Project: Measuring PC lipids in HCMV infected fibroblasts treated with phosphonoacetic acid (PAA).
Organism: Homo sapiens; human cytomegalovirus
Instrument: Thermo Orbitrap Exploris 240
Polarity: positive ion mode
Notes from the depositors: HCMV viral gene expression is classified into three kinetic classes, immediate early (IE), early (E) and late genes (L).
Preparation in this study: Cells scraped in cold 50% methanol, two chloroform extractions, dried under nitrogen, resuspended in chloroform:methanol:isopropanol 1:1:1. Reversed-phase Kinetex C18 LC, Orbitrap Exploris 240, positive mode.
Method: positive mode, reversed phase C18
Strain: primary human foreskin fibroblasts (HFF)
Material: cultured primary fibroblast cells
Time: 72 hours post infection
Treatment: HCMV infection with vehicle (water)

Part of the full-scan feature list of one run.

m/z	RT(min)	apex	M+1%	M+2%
506.4564	6.59	2.4e5	-	-
1017.4870	6.59	2.2e5	-	-
896.6230	6.59	1.9e5	-	-
906.5158	6.59	1.7e5	-	-
902.6845	6.59	1.7e5	-	-
554.5142	6.59	1.6e5	-	-
640.5875	6.59	1.4e5	-	-
847.5152	6.59	1.3e5	-	-
365.3050	6.59	1.1e5	-	-
866.5916	6.59	1.0e5	-	-
563.4668	6.61	5.7e5	41	-
862.4790	6.61	5.3e5	57	19
801.5633	6.61	2.7e5	57	-
469.3650	6.61	2.5e5	-	-
548.5035	6.61	2.3e5	-	-
664.5871	6.61	1.8e5	-	-
622.5404	6.61	1.7e5	-	-
802.5947	6.61	1.3e5	-	-
924.6491	6.61	1.2e5	-	-
741.5509	6.62	1.9e5	-	-
750.5047	6.62	1.8e5	-	-
277.1799	6.62	1.2e5	-	-
716.5665	6.64	5.2e5	39	-
698.5566	6.64	2.7e5	-	-
214.2166	6.64	1.9e5	-	-
422.3261	6.64	1.6e5	-	-
548.4675	6.64	1.1e5	-	-
871.5704	6.66	4.1e5	-	-
710.4732	6.66	1.8e5	-	-
834.5269	6.66	1.7e5	-	-
809.5167	6.66	1.6e5	-	-
294.9387	6.66	8.7e4	-	-
864.6395	6.67	3.6e5	-	-
893.5517	6.67	2.5e5	-	-
713.4929	6.67	1.8e5	-	-
710.6766	6.67	1.7e5	-	-
743.4814	6.67	1.3e5	-	-
688.4905	6.69	6.0e5	32	-
922.6376	6.69	4.2e5	-	-
1043.5030	6.69	3.3e5	-	-
964.6849	6.69	3.3e5	-	-
317.2410	6.69	2.9e5	-	-
581.5726	6.69	2.7e5	-	-
936.6530	6.69	2.1e5	-	-
786.6000	6.69	1.9e5	-	-
532.3993	6.69	1.3e5	-	-
696.6604	6.69	1.3e5	-	-
716.5226	6.70	8.3e5	44	-
901.5185	6.70	4.4e5	43	-
793.4966	6.70	3.8e5	60	-
734.5696	6.70	3.4e5	59	-
559.5170	6.70	3.3e5	-	-
1235.7996	6.70	2.5e5	-	-
652.6350	6.70	1.9e5	-	-
787.4873	6.70	1.3e5	-	-
928.5903	6.72	7.7e5	73	-
749.5324	6.72	4.3e5	-	-
786.5276	6.72	2.9e5	-	-
751.5640	6.72	2.4e5	-	-
675.4182	6.72	1.3e5	-	-
925.5177	6.74	4.9e5	78	-
688.4302	6.74	3.9e5	-	-
715.5742	6.74	3.4e5	-	-
947.5020	6.74	2.1e5	-	-
955.5272	6.74	1.9e5	-	-
715.5089	6.74	1.7e5	-	-
297.2187	6.74	1.3e5	-	-
988.6844	6.75	5.7e5	53	-
946.6372	6.75	5.2e5	-	-
738.5056	6.77	7.2e5	-	-
768.4938	6.77	3.2e5	-	-
721.5851	6.77	2.9e5	-	-
538.5194	6.78	4.5e5	-	-
674.4142	6.78	4.4e5	-	-
744.6090	6.78	3.6e5	-	-
544.4359	6.78	1.7e5	-	-
787.5286	6.80	2.9e5	-	-
793.5440	6.82	8.4e5	-	-
1261.8138	6.82	5.4e5	-	-
684.2027	6.82	5.3e5	-	-
1145.3291	6.82	5.0e5	-	-
774.5751	6.82	3.5e5	-	-
912.5631	6.82	3.2e5	-	-
564.4260	6.82	3.2e5	-	-
1077.3425	6.83	7.9e5	74	-
764.5326	6.83	6.7e5	-	-
664.5271	6.83	5.9e5	-	-
997.5068	6.83	4.2e5	-	-
855.5154	6.83	4.1e5	-	-
739.5091	6.83	4.1e5	-	-
935.5617	6.83	4.1e5	-	-
929.5201	6.83	2.6e5	-	-
688.4912	6.85	4.1e5	-	-
794.0449	6.85	3.8e5	-	-
810.6000	6.85	2.4e5	-	-
225.1961	6.86	6.2e5	-	-
367.3767	6.86	2.2e5	-	-
734.4961	6.86	2.0e5	-	-
785.5132	6.88	5.6e5	-	-
806.4920	6.88	5.1e5	-	-
877.5035	6.88	3.1e5	-	-
876.4949	6.88	2.4e5	-	-
611.6077	6.90	6.6e5	-	-
532.4700	6.90	5.0e5	-	-
888.4946	6.90	4.4e5	-	-
491.4569	6.90	4.1e5	-	-
859.5296	6.90	3.4e5	-	-
636.4960	6.90	3.0e5	-	-
625.6439	6.90	2.7e5	-	-
722.5290	6.90	1.9e5	-	-
802.5361	6.91	3.9e5	-	-
880.5073	6.91	2.0e5	-	-
394.2932	6.91	1.2e5	-	-
586.5038	6.93	3.4e5	-	-
766.5963	6.94	4.5e5	61	-
832.5084	6.94	4.3e5	-	-
835.5292	6.94	2.4e5	-	-
724.5696	6.96	7.6e5	-	-
751.5708	6.96	3.8e5	-	-
745.4975	6.96	3.4e5	-	-
894.6053	6.96	2.3e5	-	-
796.5087	6.96	1.8e5	-	-
889.4987	6.96	1.7e5	-	-
714.5059	6.98	5.4e5	43	-
811.5311	6.98	4.8e5	-	-
734.4706	6.98	3.6e5	-	-
368.3890	6.98	2.8e5	-	-
688.5270	6.98	2.7e5	-	-
564.4255	6.98	2.0e5	-	-
209.2012	6.99	8.2e5	-	-
664.4568	6.99	1.6e5	-	-
296.2154	7.01	5.7e5	-	-
914.5113	7.01	3.8e5	-	-
933.5435	7.02	4.5e5	-	-
310.2311	7.02	3.3e5	-	-
691.5451	7.09	5.7e5	-	-
739.5717	7.10	7.2e5	-	-
500.2770	7.10	6.7e5	-	-
679.5113	7.10	5.8e5	-	-
822.5245	7.12	4.5e5	-	-
394.3469	7.13	8.0e5	-	-
1514.1137	7.17	7.5e5	-	-
768.0445	7.17	5.2e5	-	-
913.5770	7.18	6.3e5	-	-
803.6102	7.20	6.7e5	-	-
758.2216	7.20	6.1e5	-	-
235.1692	7.20	4.1e5	-	-
1515.1172	7.21	8.0e5	125	-
759.2221	7.21	5.7e5	60	-
1357.8334	7.21	5.3e5	-	-
826.6029	7.21	5.2e5	-	-
940.5260	7.21	4.8e5	-	-
1540.1313	7.23	6.3e5	122	-
804.4935	7.23	5.7e5	-	-
1524.1026	7.23	4.6e5	121	-
1522.0883	7.23	3.4e5	-	-
1564.1310	7.23	3.1e5	-	-
719.6041	7.25	2.9e5	-	-
698.5121	7.26	6.8e5	-	-
810.5005	7.26	4.6e5	-	-
849.6331	7.26	2.9e5	-	-
891.6798	7.28	5.6e5	-	-
854.5674	7.28	4.7e5	-	-
1128.7395	7.29	6.1e5	-	-
802.5359	7.29	5.7e5	-	-
1504.1337	7.29	4.3e5	-	-
714.5424	7.31	5.6e5	-	-
310.2311	7.31	4.2e5	-	-
1107.7589	7.31	3.3e5	-	-
846.5413	7.33	5.1e5	-	-
558.4725	7.34	5.7e5	-	-
361.2737	7.34	5.6e5	-	-
966.5415	7.34	4.0e5	-	-
1129.7422	7.34	3.9e5	-	-
863.5598	7.34	3.5e5	-	-
684.2027	7.36	6.5e5	-	-
904.5267	7.36	3.8e5	-	-
934.6375	7.37	5.6e5	-	-
859.6030	7.37	3.0e5	-	-
817.5788	7.39	6.9e5	-	-
828.5758	7.39	3.8e5	-	-
371.3155	7.39	3.4e5	-	-
768.4919	7.40	8.0e5	-	-
200.2009	7.40	5.1e5	-	-
653.6188	7.42	8.4e5	-	-
1448.0494	7.42	7.3e5	123	-
694.5649	7.42	6.7e5	-	-
858.6005	7.42	6.5e5	-	-
1508.0983	7.42	6.5e5	-	-
820.5833	7.42	6.2e5	-	-
825.6482	7.42	5.8e5	-	-
1442.0594	7.44	7.5e5	-	-
864.6267	7.44	6.7e5	-	-
816.6079	7.44	6.5e5	-	-
1155.7554	7.44	5.8e5	-	-
687.5586	7.44	5.4e5	-	-
819.6590	7.45	7.5e5	-	-
528.3085	7.45	7.4e5	-	-
822.5413	7.45	5.6e5	-	-
844.6429	7.47	6.3e5	-	-
795.5711	7.47	5.5e5	-	-
1502.1062	7.50	6.9e5	-	-
225.1962	7.50	6.4e5	-	-
625.6438	7.52	8.1e5	-	-
1534.1123	7.52	7.4e5	-	-
603.5347	7.55	7.9e5	-	-
1151.8648	7.56	7.6e5	-	-
707.5426	7.60	6.6e5	-	-
806.5085	7.61	8.4e5	-	-
1578.1446	7.61	8.4e5	-	-
754.5367	7.63	6.2e5	-	-
534.5241	7.66	6.8e5	-	-
676.5277	7.67	7.0e5	-	-
225.1961	7.71	8.0e5	-	-
235.1692	7.71	4.6e5	-	-
1488.1352	7.72	7.3e5	82	-
756.6349	7.74	8.3e5	-	-
945.5609	7.74	8.0e5	-	-
1172.7433	7.74	6.9e5	-	-
803.6633	7.74	4.3e5	-	-
809.6522	7.75	8.0e5	-	-
466.3797	7.75	5.6e5	-	-
526.2927	7.75	5.5e5	-	-
893.5606	7.75	4.3e5	-	-
848.5571	7.75	4.3e5	-	-
746.5070	7.75	4.1e5	-	-
1510.1160	7.75	4.0e5	87	-
804.5467	7.77	6.3e5	-	-
797.6525	7.79	8.2e5	39	-
285.2980	7.79	4.8e5	-	-
1538.1495	7.79	3.6e5	-	-
214.2166	7.79	3.0e5	-	-
781.5552	7.79	2.9e5	-	-
506.3838	7.80	7.1e5	-	-
820.5841	7.80	4.4e5	68	-
1536.1323	7.80	3.2e5	-	-
858.5984	7.82	6.3e5	-	-
361.2734	7.82	1.9e5	-	-
816.5508	7.83	8.0e5	-	-
772.5233	7.83	5.0e5	-	-
829.6783	7.83	2.8e5	-	-
452.3641	7.85	6.9e5	-	-
212.2009	7.85	4.4e5	-	-
707.5420	7.85	3.7e5	-	-
838.5592	7.85	3.3e5	-	-
797.5258	7.85	3.3e5	-	-
367.3765	7.85	1.7e5	-	-
844.6062	7.87	7.0e5	57	-
586.5039	7.87	6.4e5	-	-
783.6072	7.87	4.6e5	-	-
817.5876	7.87	2.8e5	-	-
219.1744	7.87	2.6e5	-	-
871.6902	7.88	7.2e5	-	-
257.2668	7.88	5.9e5	-	-
1522.1176	7.88	5.0e5	104	93
628.5512	7.88	3.4e5	-	-
629.5522	7.88	3.2e5	-	-
853.6802	7.88	3.0e5	-	-
1520.1020	7.88	2.4e5	-	-
1546.1113	7.88	2.2e5	-	-
808.5265	7.90	6.0e5	-	-
805.6397	7.90	5.0e5	46	-
822.6585	7.90	4.3e5	-	-
856.6535	7.90	3.9e5	-	-
1548.1230	7.90	3.0e5	-	-
588.5324	7.90	2.9e5	-	-
472.4359	7.90	2.2e5	-	-
814.5336	7.91	5.2e5	-	-
1122.7878	7.91	4.5e5	-	-
832.2397	7.91	2.8e5	-	-
802.5736	7.91	2.5e5	-	-
1542.1408	7.93	6.6e5	68	-
819.6591	7.93	4.8e5	-	-
846.6216	7.93	4.2e5	-	-
867.7391	7.93	4.0e5	-	-
910.7902	7.93	3.6e5	-	-
1387.8809	7.93	2.9e5	91	-
857.6746	7.93	2.8e5	-	-
592.4571	7.93	1.9e5	-	-
558.5092	7.94	7.8e5	-	-
807.6350	7.94	6.8e5	-	-
1010.6907	7.94	6.6e5	49	-
642.6028	7.94	4.9e5	-	-
1073.8565	7.94	4.7e5	54	-
1031.8077	7.94	4.0e5	-	-
600.5559	7.94	3.9e5	-	-
881.7558	7.94	3.5e5	-	-
926.5087	7.94	2.7e5	-	-
430.3888	7.94	2.2e5	-	-
563.4656	7.94	1.9e5	-	-
850.5730	7.96	3.2e5	-	-
870.6222	7.96	2.4e5	-	-
800.5573	7.98	8.3e5	42	-
812.5457	7.98	6.2e5	-	-
1582.1781	7.99	3.0e5	-	-
819.5174	7.99	2.8e5	-	-
850.6318	8.01	7.6e5	35	-
818.6463	8.02	7.3e5	42	-
806.5671	8.02	5.6e5	-	-
970.5723	8.02	5.1e5	43	-
761.6517	8.02	3.6e5	-	-
578.4412	8.02	3.2e5	-	-
888.6478	8.02	3.1e5	-	-
495.4138	8.02	2.2e5	-	-
216.1959	8.02	2.0e5	-	-
849.6249	8.04	3.5e5	-	-
904.5628	8.04	3.3e5	-	-
895.5759	8.06	5.8e5	-	-
1576.2254	8.06	5.8e5	87	41
811.1007	8.06	4.2e5	-	-
640.5869	8.06	4.2e5	-	-
430.2434	8.06	3.7e5	-	-
804.5914	8.06	3.5e5	69	-
654.6033	8.06	3.4e5	-	-
889.7355	8.06	3.3e5	-	-
841.6411	8.06	2.8e5	-	-
1564.1608	8.06	2.8e5	-	-
668.6189	8.07	7.2e5	-	-
626.5714	8.07	5.5e5	57	-
868.5559	8.07	5.1e5	-	-
878.5855	8.07	4.9e5	-	-
568.5660	8.07	4.2e5	-	-
589.4804	8.07	4.1e5	-	-
504.3086	8.07	3.8e5	-	-
549.4876	8.07	3.1e5	-	-
816.5489	8.07	2.3e5	-	-
784.6205	8.09	6.5e5	67	-
480.3083	8.09	5.3e5	-	-
962.5463	8.09	3.6e5	-	-
564.4259	8.09	1.8e5	-	-
773.6527	8.10	4.8e5	64	-
704.5583	8.10	4.5e5	53	-
757.5887	8.10	3.2e5	-	-
823.6392	8.12	8.1e5	-	-
1174.7567	8.12	6.6e5	-	-
823.6038	8.12	4.9e5	-	-
761.6212	8.12	3.6e5	-	-
706.5739	8.12	3.0e5	-	-
827.6351	8.14	7.0e5	-	-
973.5928	8.15	2.6e5	-	-
822.5787	8.17	8.1e5	-	-
792.5666	8.17	6.8e5	-	-
652.5875	8.17	5.0e5	-	-
821.6521	8.17	4.7e5	-	-
762.5280	8.17	3.7e5	-	-
508.3396	8.17	3.6e5	-	-
837.6840	8.17	2.7e5	-	-
871.6471	8.18	5.7e5	-	-
762.5598	8.18	5.0e5	-	-
787.5554	8.18	4.9e5	-	-
816.6073	8.18	3.6e5	-	-
766.6564	8.20	7.4e5	-	-
694.6340	8.20	7.2e5	-	-
694.4957	8.20	5.6e5	-	-
846.6222	8.20	5.6e5	55	-
857.7557	8.20	5.3e5	-	-
862.6465	8.20	5.1e5	-	-
872.6490	8.20	5.1e5	-	-
801.5697	8.20	4.0e5	-	-
609.6037	8.20	3.4e5	-	-
607.3901	8.20	3.0e5	-	-
817.6414	8.21	7.9e5	-	-
972.5882	8.21	5.3e5	-	-
587.5484	8.21	5.2e5	-	-
634.5406	8.21	3.6e5	-	-
285.2980	8.23	4.5e5	-	-
237.1638	8.23	4.0e5	-	-
761.6236	8.23	3.8e5	-	-
824.5537	8.23	2.6e5	-	-
720.5544	8.23	2.3e5	-	-
842.5629	8.25	4.1e5	-	-
630.6185	8.25	4.1e5	-	-
648.6287	8.25	3.6e5	-	-
873.6407	8.25	3.2e5	-	-
769.5529	8.25	3.1e5	-	-
534.3549	8.25	1.8e5	-	-
854.7188	8.26	4.0e5	51	-
1223.9453	8.26	3.4e5	-	-
968.6379	8.26	3.4e5	-	-
706.5382	8.26	2.6e5	-	-
888.6470	8.26	1.8e5	-	-
744.5538	8.28	2.4e5	-	-
274.2741	8.28	1.1e5	-	-
745.7192	8.28	1.1e5	-	-
825.6841	8.29	4.6e5	60	-
785.5883	8.29	3.0e5	-	-
598.5398	8.29	2.8e5	-	-
682.6340	8.29	2.8e5	-	-
762.6274	8.29	1.5e5	-	-
770.5721	8.29	1.2e5	-	-
824.6150	8.31	5.6e5	-	-
660.5564	8.31	5.1e5	46	-
778.5716	8.31	5.1e5	-	-
825.6205	8.31	4.8e5	-	-
945.6252	8.31	3.5e5	48	-
702.6027	8.31	2.8e5	-	-
785.6526	8.31	2.4e5	-	-
735.5727	8.31	2.2e5	-	-
818.6047	8.31	2.0e5	-	-
805.5495	8.31	1.8e5	-	-
